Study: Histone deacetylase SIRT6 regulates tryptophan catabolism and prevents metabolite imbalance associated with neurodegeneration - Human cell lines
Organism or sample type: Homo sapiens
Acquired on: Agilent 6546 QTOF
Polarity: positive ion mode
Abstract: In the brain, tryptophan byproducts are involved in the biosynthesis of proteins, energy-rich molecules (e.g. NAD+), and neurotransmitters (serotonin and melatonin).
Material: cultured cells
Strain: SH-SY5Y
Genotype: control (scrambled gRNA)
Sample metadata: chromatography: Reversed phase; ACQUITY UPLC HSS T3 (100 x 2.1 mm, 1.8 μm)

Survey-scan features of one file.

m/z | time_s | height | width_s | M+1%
203.102 | 145 | 7.5e4 | 5 | -
790.102 | 145 | 3.3e4 | 8 | -
196.057 | 145 | 3.2e4 | 5 | -
211.053 | 145 | 2.8e4 | 8 | -
812.084 | 145 | 2.7e4 | 9 | -
768.120 | 145 | 2.3e4 | 8 | -
212.042 | 145 | 2.0e4 | 84 | -
172.055 | 145 | 2.0e4 | 9 | -
249.998 | 145 | 2.0e4 | 16 | -
713.988 | 145 | 1.9e4 | 11 | -
834.065 | 145 | 1.5e4 | 9 | -
90.055 | 145 | 1.4e4 | 9 | -
338.055 | 146 | 8.6e4 | 6 | -
189.123 | 146 | 5.8e4 | 6 | -
225.084 | 146 | 5.2e4 | 6 | -
398.011 | 146 | 2.2e4 | 5 | -
549.090 | 146 | 1.7e4 | 5 | -
281.024 | 147 | 1.0e5 | 5 | -
184.979 | 147 | 9.6e4 | 8 | -
242.938 | 147 | 8.6e4 | 8 | -
346.969 | 147 | 7.2e4 | 5 | -
396.014 | 147 | 6.0e4 | 6 | -
178.971 | 147 | 3.7e4 | 5 | -
713.955 | 147 | 3.4e4 | 6 | -
514.044 | 147 | 3.1e4 | 6 | -
691.974 | 147 | 3.0e4 | 5 | -
536.025 | 147 | 3.0e4 | 6 | -
244.935 | 147 | 3.0e4 | 8 | -
108.042 | 147 | 2.8e4 | 5 | -
735.938 | 147 | 2.5e4 | 6 | -
332.047 | 147 | 2.4e4 | 5 | -
272.110 | 147 | 2.0e4 | 5 | -
453.972 | 147 | 1.9e4 | 6 | -
282.947 | 147 | 1.8e4 | 5 | -
692.007 | 147 | 1.8e4 | 13 | 47
366.052 | 147 | 1.7e4 | 6 | -
304.928 | 147 | 1.6e4 | 5 | -
455.970 | 147 | 1.4e4 | 6 | -
399.186 | 147 | 1.3e4 | 6 | -
220.956 | 149 | 6.4e4 | 8 | -
307.063 | 149 | 3.4e4 | 4 | -
212.052 | 149 | 2.9e4 | 6 | -
438.153 | 149 | 2.9e4 | 5 | -
222.953 | 149 | 2.2e4 | 6 | -
142.047 | 149 | 2.1e4 | 65 | -
285.082 | 149 | 2.0e4 | 4 | -
300.896 | 149 | 2.0e4 | 8 | -
678.939 | 149 | 1.6e4 | 5 | -
357.213 | 149 | 1.6e4 | 8 | -
190.070 | 149 | 1.3e4 | 5 | -
277.175 | 150 | 9.7e4 | 4 | -
329.040 | 150 | 8.4e4 | 5 | -
207.023 | 150 | 4.3e4 | 5 | -
143.031 | 150 | 2.9e4 | 50 | -
132.097 | 150 | 2.7e4 | 8 | -
172.133 | 150 | 2.6e4 | 5 | -
351.022 | 150 | 2.1e4 | 6 | -
170.042 | 150 | 2.0e4 | 66 | -
289.048 | 150 | 1.7e4 | 5 | -
112.037 | 150 | 1.7e4 | 66 | -
316.136 | 151 | 6.8e4 | 6 | -
138.052 | 151 | 4.8e4 | 54 | -
113.021 | 151 | 4.4e4 | 44 | -
203.138 | 151 | 3.6e4 | 8 | -
245.149 | 151 | 3.1e4 | 8 | -
354.126 | 151 | 2.6e4 | 5 | -
409.896 | 151 | 1.5e4 | 19 | -
218.346 | 152 | 3.9e4 | 6 | -
191.040 | 152 | 3.8e4 | 51 | -
298.078 | 152 | 3.5e4 | 6 | -
212.091 | 152 | 2.7e4 | 5 | -
86.060 | 152 | 2.7e4 | 5 | -
128.070 | 152 | 2.1e4 | 10 | -
101.003 | 152 | 1.9e4 | 45 | -
249.053 | 152 | 1.9e4 | 5 | -
218.361 | 152 | 1.9e4 | 5 | -
218.380 | 152 | 1.6e4 | 5 | -
85.028 | 152 | 1.3e4 | 26 | -
407.899 | 152 | 1.3e4 | 19 | -
168.026 | 154 | 3.1e4 | 5 | -
159.065 | 154 | 3.0e4 | 9 | -
146.044 | 154 | 2.9e4 | 5 | -
180.014 | 154 | 1.9e4 | 6 | -
162.058 | 154 | 1.6e4 | 9 | -
548.088 | 154 | 1.6e4 | 19 | -
190.008 | 154 | 1.4e4 | 5 | -
187.057 | 154 | 1.3e4 | 5 | -
181.047 | 154 | 1.3e4 | 8 | -
96.921 | 155 | 5.7e4 | 45 | -
143.068 | 155 | 5.7e4 | 6 | -
149.018 | 155 | 2.6e4 | 5 | -
220.063 | 155 | 2.5e4 | 9 | -
164.920 | 155 | 2.2e4 | 40 | -
127.038 | 155 | 2.0e4 | 13 | -
157.083 | 155 | 1.9e4 | 5 | -
341.181 | 155 | 1.9e4 | 10 | -
180.100 | 155 | 1.7e4 | 9 | -
206.976 | 155 | 1.7e4 | 5 | -
261.010 | 155 | 1.3e4 | 41 | -
589.280 | 155 | 1.3e4 | 5 | -
